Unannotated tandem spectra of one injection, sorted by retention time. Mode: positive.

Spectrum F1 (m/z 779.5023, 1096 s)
# Ion m/z;INTENSITY
106.993;8.0
173.075;8.3
184.074;21.7
184.104;6.9
200.955;7.2
226.955;9.5
232.112;10.9
263.200;6.9
294.933;7.8
305.152;7.0
321.969;7.2
325.210;12.6
357.133;8.9
371.144;12.6
377.293;8.0
386.409;7.0
401.097;8.3
438.291;7.6
496.363;14.8
599.488;10.8
613.380;7.6
687.497;7.0
758.583;19.5
759.590;7.2
775.565;9.3
776.435;7.2
777.556;7.0
779.513;100.0

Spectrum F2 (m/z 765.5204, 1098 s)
# Ion m/z;INTENSITY
126.047;39.6
173.069;42.6
226.950;100.0
239.237;40.6
292.263;41.6
294.937;45.5
335.213;38.6
349.126;45.5
357.190;37.6
362.926;47.5
366.903;42.6
463.263;39.6
481.290;43.6
482.360;48.5
485.899;39.6
486.342;38.6
498.365;90.1
559.488;39.6
560.949;38.6
622.816;54.5
714.045;48.5
722.323;56.4
735.008;38.6
750.631;40.6
752.601;37.6
761.625;87.1
762.519;53.4
762.956;46.5

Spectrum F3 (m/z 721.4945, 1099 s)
# Ion m/z;INTENSITY
171.075;7.2
189.017;7.6
232.992;7.9
244.154;10.2
288.225;8.6
316.178;9.6
317.205;7.6
363.928;8.1
381.320;7.0
385.189;7.6
390.048;7.6
415.222;10.1
430.917;12.1
467.399;7.0
521.950;7.0
543.717;7.0
589.261;7.6
639.643;7.0
650.781;7.2
653.444;9.6
657.429;8.7
685.442;11.9
686.412;7.0
699.531;7.6
709.139;7.4
718.445;8.7
719.185;7.0
721.501;100.0

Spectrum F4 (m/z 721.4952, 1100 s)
# Ion m/z;INTENSITY
107.964;5.5
111.118;5.5
158.968;5.1
162.057;5.2
173.072;4.2
197.127;4.3
226.952;9.4
239.098;4.3
239.948;4.9
298.275;5.9
362.923;4.4
371.142;4.5
375.196;4.3
376.866;5.3
380.313;4.2
403.015;5.2
417.930;4.4
439.394;4.4
454.202;4.9
500.310;4.9
603.436;4.6
660.364;4.4
673.223;5.5
686.460;6.3
686.936;4.6
718.358;4.5
719.620;4.5
721.504;100.0

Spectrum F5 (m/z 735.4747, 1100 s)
# Ion m/z;INTENSITY
109.100;6.3
144.099;6.8
164.013;6.3
218.149;7.2
226.949;10.3
236.141;5.9
243.945;11.1
252.208;6.8
340.249;5.9
349.057;6.1
351.161;6.3
371.115;5.7
372.171;5.7
405.339;6.3
409.228;5.5
419.274;6.3
453.354;6.5
457.376;6.1
474.374;21.2
475.376;5.7
518.280;5.5
520.912;5.9
566.888;6.2
632.057;5.5
701.072;5.7
731.632;5.5
733.536;6.7
735.483;100.0

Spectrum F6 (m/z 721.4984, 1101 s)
# Ion m/z;INTENSITY
157.860;5.1
167.975;4.6
189.049;4.5
226.944;12.9
227.949;5.9
231.097;6.0
301.135;6.0
307.145;5.1
309.208;5.0
310.894;5.9
423.290;4.7
431.912;5.4
442.290;4.5
466.226;5.6
619.496;6.2
650.423;6.0
669.153;5.0
676.869;5.6
677.387;4.6
685.399;4.7
685.444;7.1
702.554;5.3
703.868;5.3
705.733;4.9
718.822;5.6
719.445;7.7
719.729;4.6
721.501;100.0

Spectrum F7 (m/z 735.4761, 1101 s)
# Ion m/z;INTENSITY
158.958;7.6
217.101;7.6
226.947;12.6
236.148;12.5
259.056;9.1
277.177;6.8
362.925;8.2
375.272;7.6
385.204;9.7
397.305;7.1
456.299;7.1
456.367;9.6
465.238;7.7
472.911;7.6
474.374;17.3
475.368;7.7
475.399;10.9
480.343;6.9
498.377;15.3
499.378;9.2
525.355;6.9
577.515;7.6
588.534;8.2
599.488;9.7
601.385;6.8
733.476;11.1
733.541;7.9
735.481;100.0

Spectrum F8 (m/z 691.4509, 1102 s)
# Ion m/z;INTENSITY
136.112;6.5
146.119;5.9
156.058;6.6
158.965;6.5
226.062;8.0
226.949;9.2
230.921;6.0
235.151;6.9
300.983;6.0
350.189;5.9
357.226;6.6
362.910;6.2
371.238;6.3
392.200;7.3
439.494;6.3
449.966;6.6
469.929;8.5
470.128;7.6
502.351;9.9
507.333;6.6
540.221;6.9
556.839;6.6
584.447;5.7
645.488;5.7
689.444;7.3
689.482;10.5
689.630;5.7
691.454;100.0

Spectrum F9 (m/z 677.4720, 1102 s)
# Ion m/z;INTENSITY
106.091;10.4
121.102;9.8
128.063;7.6
133.078;10.6
136.058;8.0
173.083;7.6
179.181;8.1
203.002;8.5
218.110;8.0
226.946;9.4
227.210;7.6
310.182;8.1
337.129;8.1
393.166;7.6
403.298;8.3
467.314;9.4
534.514;7.6
535.361;7.8
535.466;11.3
601.365;13.0
660.784;8.3
674.409;8.7
675.001;8.5
675.295;10.7
675.451;10.6
675.525;8.1
675.660;8.3
677.480;100.0

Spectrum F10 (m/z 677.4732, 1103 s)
# Ion m/z;INTENSITY
136.066;6.6
151.144;5.0
158.961;4.8
226.944;5.0
232.103;5.6
238.914;5.3
270.974;5.3
321.312;5.2
378.213;5.1
406.964;5.0
459.662;6.7
470.794;5.8
470.928;5.3
504.232;5.3
532.883;5.2
535.477;7.9
536.491;5.5
558.368;5.3
621.600;5.0
628.891;5.1
629.475;5.5
643.393;5.5
660.013;5.0
673.473;5.6
674.548;4.9
675.370;5.5
675.466;6.6
677.481;100.0

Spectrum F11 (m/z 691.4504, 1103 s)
# Ion m/z;INTENSITY
158.964;10.4
164.091;9.6
173.073;7.5
185.981;8.9
226.951;17.6
246.905;10.0
263.161;7.7
267.157;9.1
337.158;8.9
351.323;8.5
361.203;10.6
389.278;8.1
401.940;7.7
424.836;7.7
431.707;9.8
537.917;7.5
614.238;8.5
647.464;7.7
656.332;9.5
673.891;8.9
678.057;9.8
687.439;7.9
688.426;10.6
689.159;9.1
689.382;8.5
689.480;14.1
689.580;7.5
691.458;100.0

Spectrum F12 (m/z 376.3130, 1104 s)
# Ion m/z;INTENSITY
106.944;4.4
164.024;6.2
165.911;5.3
173.079;4.4
197.231;4.7
198.960;6.7
223.164;5.6
231.101;4.4
244.101;6.1
245.899;4.9
250.162;4.8
275.148;4.6
312.860;5.1
332.293;4.3
335.286;5.0
374.225;5.0
376.317;100.0

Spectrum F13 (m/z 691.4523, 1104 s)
# Ion m/z;INTENSITY
129.988;5.4
151.145;6.4
158.967;5.4
163.024;5.6
186.035;5.0
226.958;6.1
233.138;5.4
254.243;5.0
287.165;6.6
305.211;5.1
403.240;5.5
420.267;4.6
443.678;5.8
464.360;4.6
523.461;5.5
533.987;5.0
538.772;4.6
597.498;5.0
628.886;4.7
646.239;5.3
671.755;5.1
686.965;6.8
687.484;7.3
688.223;6.3
688.322;5.7
688.980;5.1
689.560;4.9
691.462;100.0

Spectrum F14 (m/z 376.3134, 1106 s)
# Ion m/z;INTENSITY
121.098;3.6
147.886;4.2
159.119;3.1
179.966;3.5
226.941;3.7
227.958;3.8
241.846;4.6
243.943;3.7
318.227;3.2
320.336;3.3
328.188;3.8
336.289;3.1
341.363;3.6
348.720;4.3
354.280;4.0
374.256;3.8
374.322;3.1
376.318;100.0

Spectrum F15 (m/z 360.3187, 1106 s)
# Ion m/z;INTENSITY
48.992;6.9
119.966;8.0
141.833;6.5
158.965;11.1
198.892;11.5
226.949;5.0
255.873;9.6
266.250;7.0
268.826;8.0
285.942;7.8
315.364;7.4
328.271;11.3
347.324;8.7
358.362;8.2
360.322;100.0

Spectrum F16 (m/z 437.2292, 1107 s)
# Ion m/z;INTENSITY
90.944;6.6
95.088;6.9
100.072;6.1
143.998;7.4
149.019;6.1
153.994;6.6
156.021;7.6
157.989;7.9
172.108;6.8
184.894;6.3
216.109;6.3
239.146;6.5
301.285;6.9
304.878;11.1
315.298;6.5
321.352;7.3
357.352;13.5
358.354;11.5
364.214;7.4
367.118;7.9
371.170;8.2
381.336;7.3
383.068;7.4
390.202;6.9
435.309;13.2
435.361;6.5
435.405;7.3
437.232;100.0

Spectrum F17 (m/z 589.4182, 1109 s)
# Ion m/z;INTENSITY
48.904;62.6
173.084;69.3
174.080;54.7
176.105;64.0
217.095;58.7
227.949;56.0
233.993;46.7
236.157;53.3
262.180;69.3
315.166;50.6
345.132;48.0
359.043;58.7
374.302;48.0
385.185;49.3
401.958;56.0
411.372;100.0
443.301;60.0
451.310;52.0
455.326;100.0
484.268;61.3
487.409;62.6
487.563;50.6
549.459;46.7
581.720;53.3
586.493;48.0
587.382;64.0
587.465;88.0
587.540;54.7

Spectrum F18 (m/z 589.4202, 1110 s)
# Ion m/z;INTENSITY
136.107;3.8
158.965;3.9
207.130;3.2
215.947;3.6
217.118;3.3
261.124;3.2
319.206;3.6
329.255;3.3
348.207;3.3
378.859;3.6
409.228;3.9
411.365;3.2
415.249;3.9
421.315;3.7
429.381;3.4
451.328;3.9
452.338;3.3
511.124;3.2
520.363;3.7
521.389;3.3
525.396;3.4
547.369;4.2
555.357;3.9
555.854;3.6
558.372;4.0
586.779;3.6
587.415;4.2
589.427;100.0

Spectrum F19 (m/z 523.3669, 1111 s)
# Ion m/z;INTENSITY
96.084;7.2
96.897;7.4
108.078;7.8
133.101;7.1
135.118;6.3
173.082;6.3
174.108;6.2
205.152;5.6
255.236;6.9
264.237;8.0
298.959;6.6
314.989;8.9
320.866;5.9
341.311;6.9
350.290;5.7
375.257;6.5
393.302;7.8
452.321;7.8
453.126;5.7
453.228;6.9
456.318;8.7
460.947;6.8
461.310;6.6
464.337;7.1
482.504;7.2
482.985;7.8
520.822;6.8
523.369;100.0

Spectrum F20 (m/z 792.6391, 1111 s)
# Ion m/z;INTENSITY
200.100;8.6
201.090;10.2
205.828;8.3
226.951;15.3
244.944;9.2
262.802;12.0
270.282;7.7
317.896;8.3
348.872;11.7
360.012;9.3
360.321;17.2
361.332;9.3
373.943;8.6
379.215;9.0
385.180;7.7
390.389;8.8
428.194;8.3
432.169;8.1
451.310;14.9
452.323;15.8
455.311;100.0
456.311;37.2
457.321;18.1
513.403;8.3
703.515;7.7
712.837;7.9
743.233;8.3
790.561;9.7

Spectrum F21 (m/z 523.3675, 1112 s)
# Ion m/z;INTENSITY
147.116;11.6
203.102;7.6
239.059;8.9
262.138;7.8
263.254;8.2
320.845;9.5
323.077;8.4
358.202;9.3
375.867;8.0
388.858;8.0
397.425;11.6
406.909;11.2
426.832;8.6
427.280;8.9
438.461;8.9
455.167;11.6
455.264;8.9
455.302;9.5
456.315;8.9
463.352;11.4
466.352;8.9
479.314;8.6
481.382;10.3
499.136;8.9
508.262;10.1
521.313;8.2
521.356;15.0
523.373;100.0

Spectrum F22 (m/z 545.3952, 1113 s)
# Ion m/z;INTENSITY
187.084;3.2
191.179;2.6
216.131;2.6
218.193;3.2
224.954;3.9
226.991;2.8
239.111;3.2
267.111;2.7
270.708;2.8
273.788;2.6
320.399;3.4
323.277;3.2
358.831;2.7
360.322;3.0
383.916;4.1
443.019;3.1
449.258;2.8
460.789;3.2
461.109;3.5
481.368;2.7
507.376;3.0
523.719;2.8
542.275;3.3
542.440;2.8
542.834;3.2
543.265;2.7
543.458;5.0
545.398;100.0

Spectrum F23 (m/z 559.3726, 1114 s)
# Ion m/z;INTENSITY
123.048;5.4
149.135;6.8
183.117;5.5
197.066;4.9
221.108;4.9
245.141;5.7
261.938;4.7
267.199;4.7
287.292;5.5
289.225;6.2
300.976;5.8
346.415;5.9
354.909;5.4
357.148;5.4
361.350;5.3
377.721;5.4
384.736;4.7
461.332;4.7
493.376;5.3
497.235;5.9
501.371;6.4
501.402;5.1
515.205;5.8
516.294;5.8
519.247;5.8
557.402;9.9
557.438;5.9
559.379;100.0

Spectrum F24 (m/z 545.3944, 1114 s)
# Ion m/z;INTENSITY
174.032;3.1
188.221;2.8
190.135;2.9
191.173;3.1
231.206;4.1
232.980;3.1
293.206;3.9
295.227;3.1
311.923;4.7
410.837;3.2
411.305;3.6
425.287;3.0
460.290;3.6
460.947;3.8
461.948;3.1
464.291;3.6
481.263;3.1
499.345;3.1
499.403;3.1
507.393;3.5
511.800;3.5
526.470;4.9
539.053;3.1
541.148;3.4
543.376;3.5
543.433;2.2
543.538;2.3
545.401;100.0

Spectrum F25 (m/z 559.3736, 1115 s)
# Ion m/z;INTENSITY
135.002;8.2
165.127;5.9
216.926;7.2
221.120;5.6
265.948;5.6
334.270;6.0
352.907;7.4
353.703;7.9
365.106;7.2
395.254;5.9
421.364;6.0
422.865;5.2
426.121;5.3
430.933;6.8
470.880;5.3
472.341;6.0
487.378;7.2
493.369;5.2
497.355;5.2
501.358;5.2
515.449;6.8
520.763;5.3
533.623;5.5
544.004;7.5
547.356;6.8
556.324;5.9
557.481;6.4
559.380;100.0

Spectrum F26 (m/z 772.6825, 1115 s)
# Ion m/z;INTENSITY
144.103;5.1
158.966;8.8
164.134;5.2
184.062;6.6
217.098;5.5
226.949;15.7
233.026;5.1
249.020;4.7
273.183;4.5
294.171;4.4
316.162;4.7
322.062;5.0
357.152;5.3
360.322;100.0
361.326;24.0
362.324;8.5
362.924;14.7
430.918;6.5
431.384;4.6
435.353;13.2
453.380;12.2
486.390;5.8
498.895;4.9
566.885;6.0
568.896;5.1
634.857;6.5
703.468;4.5
758.584;4.4

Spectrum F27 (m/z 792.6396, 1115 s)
# Ion m/z;INTENSITY
95.086;9.5
242.000;8.6
275.210;13.6
290.191;10.1
295.108;8.0
360.326;8.2
443.908;11.4
451.366;8.0
453.288;12.9
454.254;9.2
455.312;100.0
456.312;22.6
456.357;9.3
457.300;10.7
458.309;12.0
469.917;8.0
480.369;10.3
517.294;8.6
519.279;8.2
522.950;9.0
562.359;8.0
599.343;8.8
601.432;8.2
616.436;8.6
723.468;8.2
727.483;8.6
751.012;10.3
790.596;8.6

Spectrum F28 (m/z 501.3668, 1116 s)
# Ion m/z;INTENSITY
100.962;5.8
125.130;4.2
158.063;6.7
158.964;17.1
175.152;5.1
217.104;4.7
226.949;32.5
297.056;4.7
297.163;5.0
362.342;6.7
362.922;12.2
364.357;5.7
388.859;5.2
421.307;5.0
423.345;4.5
430.227;4.5
430.925;5.8
435.287;5.2
437.247;7.2
438.782;5.4
439.875;5.9
441.379;5.8
459.221;5.8
496.804;5.2
499.252;4.4
499.339;9.3
499.373;8.1
501.374;100.0

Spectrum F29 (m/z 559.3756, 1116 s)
# Ion m/z;INTENSITY
90.980;5.2
129.983;3.3
158.968;4.4
216.918;4.3
217.107;3.7
262.096;3.7
264.872;3.6
339.097;3.6
352.174;4.0
399.241;3.4
424.719;5.6
427.256;3.6
455.324;4.9
467.655;4.1
475.066;4.3
491.305;3.9
492.025;3.6
497.967;4.0
513.147;3.5
513.366;4.6
527.032;3.4
540.417;3.7
552.855;4.6
553.220;4.6
555.737;3.5
556.493;3.7
557.358;3.6
559.378;100.0

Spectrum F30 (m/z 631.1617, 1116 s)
# Ion m/z;INTENSITY
138.065;8.9
146.090;8.7
158.962;11.8
159.973;9.7
173.079;14.5
175.102;8.7
223.047;9.9
226.953;10.3
240.967;9.5
281.142;10.1
283.145;8.9
319.086;9.1
328.083;9.9
362.926;12.8
430.917;23.8
431.901;9.1
446.103;9.3
514.184;9.1
579.086;9.9
599.386;21.5
627.460;14.7
628.478;8.7
628.895;10.4
629.194;18.0
629.290;11.4
629.437;17.8
629.524;11.8
631.167;100.0

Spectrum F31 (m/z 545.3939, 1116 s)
# Ion m/z;INTENSITY
133.083;9.5
159.116;6.8
191.176;6.8
203.176;7.1
221.170;6.8
257.969;8.4
265.111;7.0
291.287;9.0
296.230;6.8
299.266;8.1
329.953;6.3
337.249;6.8
362.934;8.2
377.145;6.8
379.150;7.4
389.289;6.5
409.233;8.2
423.233;6.8
430.776;6.7
431.322;7.0
447.395;9.2
476.251;7.1
481.276;6.8
491.601;7.0
503.371;8.1
511.311;6.8
543.257;7.1
545.400;100.0

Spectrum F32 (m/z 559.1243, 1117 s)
# Ion m/z;INTENSITY
147.042;2.0
148.002;2.6
173.085;2.1
219.067;2.1
225.100;2.1
225.142;1.8
226.976;2.6
274.276;2.4
373.110;2.7
419.311;1.9
420.269;2.4
421.936;1.9
425.496;2.0
435.087;2.1
435.269;2.3
439.244;2.1
479.657;1.9
483.159;2.1
489.863;2.0
498.286;2.0
500.257;1.9
535.827;2.5
556.041;2.2
556.140;2.7
556.504;1.9
557.360;2.2
557.560;2.3
559.131;100.0

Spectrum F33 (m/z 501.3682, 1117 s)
# Ion m/z;INTENSITY
48.019;26.5
65.951;33.1
107.083;25.3
149.096;38.5
226.950;100.0
227.123;24.1
231.206;24.1
294.940;26.5
296.980;27.1
327.059;31.3
362.922;36.7
367.261;28.9
368.861;24.7
371.166;27.7
406.258;42.8
408.182;24.7
423.357;28.9
424.370;25.9
430.292;24.7
431.123;26.5
437.184;25.3
437.234;27.1
453.300;27.1
456.250;31.3
499.255;25.9
499.294;24.7
499.351;49.4
499.386;34.3

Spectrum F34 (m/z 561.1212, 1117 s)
# Ion m/z;INTENSITY
203.136;2.7
207.172;2.7
247.136;2.6
263.309;3.0
292.807;3.4
325.155;2.7
340.689;2.6
349.221;3.6
357.177;3.1
360.314;2.5
423.344;2.5
428.288;2.9
463.561;2.5
469.364;3.4
496.307;2.5
508.620;2.9
515.371;2.7
526.834;2.8
528.764;3.2
543.182;2.9
543.344;3.7
558.235;2.6
558.369;3.1
558.437;2.6
558.490;2.9
558.547;3.4
559.129;100.0
559.378;76.8

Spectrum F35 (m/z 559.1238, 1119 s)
# Ion m/z;INTENSITY
207.104;1.1
216.922;1.3
226.951;1.9
262.790;1.1
277.914;1.2
354.265;1.3
372.103;1.6
377.795;1.1
382.039;1.2
422.873;1.3
451.332;1.1
462.487;1.1
475.908;1.1
498.230;1.2
499.452;1.2
504.201;1.2
511.404;1.3
513.919;1.4
545.519;1.2
546.016;1.6
552.264;1.2
554.921;1.2
555.828;1.2
556.766;1.1
557.097;1.5
557.394;1.6
557.559;1.1
559.131;100.0

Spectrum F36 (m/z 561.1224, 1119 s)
# Ion m/z;INTENSITY
124.143;3.0
146.117;3.8
207.139;3.1
226.953;4.2
281.232;3.8
348.196;2.8
371.155;2.9
376.222;3.1
403.947;3.1
430.900;2.8
447.316;2.7
456.302;2.7
461.923;2.8
468.999;3.1
501.853;3.1
514.352;3.0
514.984;3.7
516.186;2.8
524.941;2.9
526.840;3.0
527.338;2.7
534.971;3.0
540.940;2.7
541.366;3.3
544.195;3.8
559.013;3.0
559.131;100.0
559.382;47.0

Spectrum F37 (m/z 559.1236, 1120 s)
# Ion m/z;INTENSITY
129.983;2.2
146.103;2.4
163.154;2.2
214.147;2.8
217.104;2.4
243.965;2.2
298.160;2.7
357.145;2.6
362.932;2.4
368.882;2.7
372.388;2.2
375.251;2.3
422.449;2.9
426.332;2.8
437.871;2.6
475.193;3.2
480.711;2.7
492.795;3.9
520.972;2.4
545.334;4.8
546.018;2.2
551.711;2.8
555.862;2.7
556.228;2.3
556.846;2.8
557.161;2.4
557.518;3.5
559.131;100.0

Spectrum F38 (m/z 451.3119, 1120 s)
# Ion m/z;INTENSITY
64.929;46.2
95.086;44.9
111.048;53.9
141.089;53.9
151.076;46.2
158.961;47.5
182.082;73.1
207.030;70.5
290.006;53.9
304.180;47.5
326.266;51.3
349.205;46.2
353.207;56.4
353.656;76.9
385.169;34.6
390.741;60.3
407.300;46.2
413.250;50.0
413.279;100.0
413.380;55.1
415.324;46.2
435.359;48.7
444.367;44.9
447.153;47.5
449.216;47.5
449.244;38.5
449.353;65.4

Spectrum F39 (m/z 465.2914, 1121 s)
# Ion m/z;INTENSITY
158.961;5.7
184.835;6.7
191.028;8.9
223.129;6.2
226.945;7.4
248.165;5.9
259.767;7.4
294.931;7.2
375.301;10.9
402.462;6.5
418.222;6.5
421.840;7.9
426.168;6.4
427.258;6.9
427.286;5.9
429.270;30.3
430.280;12.9
431.280;4.8
432.022;7.9
447.052;7.5
447.286;100.0
448.294;31.4
449.293;6.7
463.183;6.0
463.289;9.2
463.675;7.2
463.787;6.2

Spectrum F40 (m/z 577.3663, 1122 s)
# Ion m/z;INTENSITY
169.100;43.5
173.078;57.6
221.180;51.8
223.129;77.7
236.978;51.8
294.928;44.7
301.213;51.8
305.156;45.9
343.161;61.2
346.932;44.7
362.936;48.2
377.193;50.6
381.772;49.4
439.150;56.5
442.858;60.0
507.134;100.0
507.380;60.0
531.861;60.0
537.420;64.7
539.360;57.6
540.849;50.6
541.410;43.5
565.495;48.2
574.423;50.6
575.101;50.6
575.388;64.7
575.511;68.2
575.573;45.9

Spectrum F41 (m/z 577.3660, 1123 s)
# Ion m/z;INTENSITY
129.985;11.2
132.984;7.7
173.081;14.5
191.025;7.7
226.953;10.2
238.911;9.3
276.146;8.1
315.233;7.5
343.127;7.5
371.165;13.3
393.195;8.1
425.218;9.8
441.307;13.1
507.365;13.7
508.425;7.4
535.349;7.4
537.096;9.5
540.843;8.4
541.348;8.4
560.477;7.7
574.440;7.7
575.128;8.6
575.340;8.9
575.413;18.7
575.460;12.6
575.538;7.7
575.739;7.5
577.373;100.0

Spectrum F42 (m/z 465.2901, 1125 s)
# Ion m/z;INTENSITY
226.954;7.4
236.159;7.4
261.118;8.7
267.157;7.7
331.959;8.7
355.273;6.1
364.661;7.9
372.091;6.1
399.252;6.7
399.778;6.7
403.211;8.4
405.673;8.5
408.311;6.2
421.352;6.9
429.276;38.2
430.266;9.2
433.967;10.2
447.181;9.3
447.284;100.0
448.287;31.5
449.296;10.2
450.291;8.0
454.377;7.0
462.269;8.9
463.279;6.7
463.323;6.6
463.365;6.7
465.297;43.6

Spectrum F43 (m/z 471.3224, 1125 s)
# Ion m/z;INTENSITY
123.109;5.8
152.017;5.2
163.146;6.2
172.178;5.5
173.080;6.9
175.052;7.3
207.127;8.4
211.000;5.8
223.012;5.9
224.125;6.4
265.957;14.5
268.959;7.0
305.879;5.9
337.139;6.2
385.181;6.4
391.917;7.0
413.376;5.5
414.381;5.7
424.315;5.7
427.278;10.9
428.268;6.1
431.289;7.3
435.345;7.0
466.815;6.1
469.227;6.1
469.287;5.4
469.380;5.5
471.327;100.0

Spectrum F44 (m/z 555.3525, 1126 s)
# Ion m/z;INTENSITY
129.985;6.7
158.968;6.3
166.090;6.4
171.143;7.3
172.024;8.0
173.076;47.9
174.081;9.8
177.112;7.6
217.100;6.3
226.960;7.0
342.250;6.6
378.894;6.1
402.341;6.3
420.907;7.5
424.266;6.3
424.303;9.6
427.873;7.8
467.225;7.6
495.336;8.3
496.351;6.7
518.323;6.4
518.835;7.3
531.785;6.7
537.644;6.7
552.342;9.1
553.371;11.1
553.472;12.4
555.359;100.0

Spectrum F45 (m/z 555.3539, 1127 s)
# Ion m/z;INTENSITY
135.111;7.1
142.944;7.1
158.965;10.7
173.077;24.8
217.108;8.8
226.950;6.5
243.148;8.1
295.146;7.0
357.966;7.7
368.672;6.5
429.275;6.8
439.764;8.1
452.396;6.5
467.773;8.8
481.365;7.3
495.334;7.9
509.431;7.0
514.574;8.7
537.452;7.3
538.454;9.6
541.293;6.2
549.572;6.2
550.912;8.4
552.373;6.5
552.497;6.8
552.890;6.8
553.385;6.8
555.362;100.0

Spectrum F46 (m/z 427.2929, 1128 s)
# Ion m/z;INTENSITY
141.963;23.4
143.080;18.0
151.147;19.5
158.967;19.0
166.101;20.0
171.988;17.6
179.182;20.5
187.147;17.6
191.105;21.5
219.207;25.4
226.951;100.0
231.210;18.0
255.136;25.8
279.174;27.3
301.236;19.0
311.299;19.0
329.242;18.0
349.283;21.0
357.143;18.0
358.135;22.9
365.286;19.5
385.128;22.4
385.202;26.3
389.314;18.0
391.304;20.5
394.334;21.0
411.330;21.0
424.776;21.9

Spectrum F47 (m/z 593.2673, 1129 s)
# Ion m/z;INTENSITY
149.102;29.1
151.145;41.9
165.064;27.9
173.080;74.5
239.088;26.8
339.287;27.3
396.072;29.6
432.193;33.7
446.347;27.9
451.661;29.1
453.020;30.8
460.248;37.2
461.232;79.1
505.225;47.7
526.273;28.5
533.254;100.0
533.838;28.5
534.256;63.4
535.257;33.7
545.285;27.9
562.863;28.5
562.976;32.6
565.280;37.8
566.263;27.9
578.261;36.1
589.385;32.6
591.358;34.9
591.412;29.6

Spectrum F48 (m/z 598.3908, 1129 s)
# Ion m/z;INTENSITY
171.037;8.8
173.081;7.2
209.141;7.0
226.954;21.7
318.356;8.1
322.128;7.2
325.308;8.1
408.097;9.9
420.346;8.7
425.027;7.7
475.221;8.5
488.890;7.6
491.313;8.5
500.929;7.7
528.443;7.6
533.350;9.4
555.877;6.6
563.330;7.4
564.356;7.9
565.917;7.6
593.436;6.8
595.281;13.8
595.365;12.3
595.537;7.7
596.289;11.8
596.441;7.7
596.630;7.4
598.396;100.0

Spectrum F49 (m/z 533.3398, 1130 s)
# Ion m/z;INTENSITY
123.042;29.1
158.953;30.5
171.143;31.2
226.950;100.0
241.162;34.8
254.132;36.2
265.958;35.5
269.175;32.6
273.167;33.4
273.335;34.8
276.149;35.5
312.835;28.4
380.291;28.4
383.367;28.4
395.167;29.1
400.208;28.4
423.205;31.9
428.248;34.1
435.366;33.4
436.347;31.9
469.935;34.1
497.329;31.2
510.042;31.9
517.857;29.1
530.271;29.1
530.336;39.7
530.369;37.6
531.371;35.5

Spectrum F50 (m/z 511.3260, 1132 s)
# Ion m/z;INTENSITY
109.111;9.0
146.095;7.7
168.097;6.4
172.986;6.8
220.933;5.7
226.951;5.6
231.142;7.6
239.955;8.0
261.919;7.0
282.241;5.7
365.303;6.7
372.959;5.9
419.218;6.7
432.687;6.4
443.275;5.7
467.319;6.4
469.338;8.1
474.766;8.4
476.294;8.0
493.345;7.0
495.387;9.7
500.841;5.7
501.371;7.3
508.363;6.8
508.541;5.9
509.114;9.8
509.391;7.8
511.332;100.0

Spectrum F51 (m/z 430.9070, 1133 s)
# Ion m/z;INTENSITY
120.044;8.5
149.023;7.0
158.963;22.4
159.974;8.5
187.106;6.7
217.099;8.5
226.950;100.0
227.958;8.5
326.960;7.0
331.152;6.8
332.254;8.9
362.916;6.5
362.954;6.8
364.932;7.6
372.150;6.7
389.259;7.6
411.367;8.1
415.250;6.8
428.187;7.2
428.303;17.6
429.312;5.4
429.378;10.7

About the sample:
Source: Peltigera hymenina (lichen)
Acquired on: maXis
Study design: Surface scrapes from 110 spots of a single Peltigera lichen piece were extracted and analysed by LC-MS/MS to map small molecules and assign them to the microbial producers. The runs are spatial samples of one specimen, with no treatment groups.
Material: lichen surface scrape
Extract: 50:50 acetonitrile/water
Method: UHPLC C18, Maxis Q-TOF, positive ESI
Study: Peltigera sp Lichen Average Surface Scrape
